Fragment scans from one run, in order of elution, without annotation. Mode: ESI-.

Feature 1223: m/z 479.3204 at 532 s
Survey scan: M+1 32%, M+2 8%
Mass|I(rel) %
278.751|1
392.082|1
477.304|1
477.363|1
479.321|100

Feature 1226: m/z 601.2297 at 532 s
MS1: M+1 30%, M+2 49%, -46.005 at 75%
Mass|I(rel) %
124.924|100
126.904|24
126.922|95
267.234|8
271.230|18
466.651|10
535.350|9

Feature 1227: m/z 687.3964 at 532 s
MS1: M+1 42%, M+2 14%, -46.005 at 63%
Mass|I(rel) %
123.083|22
126.905|81
147.082|7
149.061|13
167.071|100
253.093|19
255.233|48
256.237|8
374.236|8
403.155|18
404.169|11
448.172|9
491.313|8
492.329|10
559.366|24
641.392|31
687.395|9

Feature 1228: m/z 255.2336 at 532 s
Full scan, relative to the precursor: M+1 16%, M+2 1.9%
Mass|I(rel) %
255.232|100

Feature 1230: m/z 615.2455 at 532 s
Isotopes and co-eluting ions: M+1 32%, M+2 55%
Mass|I(rel) %
138.939|100
140.939|99
283.261|67
613.442|58

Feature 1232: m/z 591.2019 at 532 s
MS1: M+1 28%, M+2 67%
Mass|I(rel) %
509.330|100

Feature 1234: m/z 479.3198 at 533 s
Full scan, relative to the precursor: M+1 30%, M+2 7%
Mass|I(rel) %
181.124|1
477.301|1
477.361|1
479.319|100

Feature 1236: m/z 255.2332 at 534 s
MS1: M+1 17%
Mass|I(rel) %
255.233|100

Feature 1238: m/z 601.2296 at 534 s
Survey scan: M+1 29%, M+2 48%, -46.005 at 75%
Mass|I(rel) %
124.924|100
126.906|24
126.922|84
269.252|7
271.226|15
272.230|10

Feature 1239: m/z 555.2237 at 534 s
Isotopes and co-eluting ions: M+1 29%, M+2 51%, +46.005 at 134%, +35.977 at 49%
Mass|I(rel) %
492.327|100

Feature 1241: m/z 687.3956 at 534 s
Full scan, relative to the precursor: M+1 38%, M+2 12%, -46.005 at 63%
Mass|I(rel) %
126.906|100
130.945|11
167.071|61
168.075|22
253.086|12
253.093|14
255.236|20
403.162|15
559.370|25
560.364|10
641.392|45
642.390|14

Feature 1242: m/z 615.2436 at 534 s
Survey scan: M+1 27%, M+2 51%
Mass|I(rel) %
126.905|62
138.940|100
363.191|37

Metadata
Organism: Asparagopsis taxiformis
Instrument: Bruker timsTOF
Time: Summer
Sampling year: 2021
Material: gametophyte thalli
Run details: fractiontype: H'; temp: 29
Study: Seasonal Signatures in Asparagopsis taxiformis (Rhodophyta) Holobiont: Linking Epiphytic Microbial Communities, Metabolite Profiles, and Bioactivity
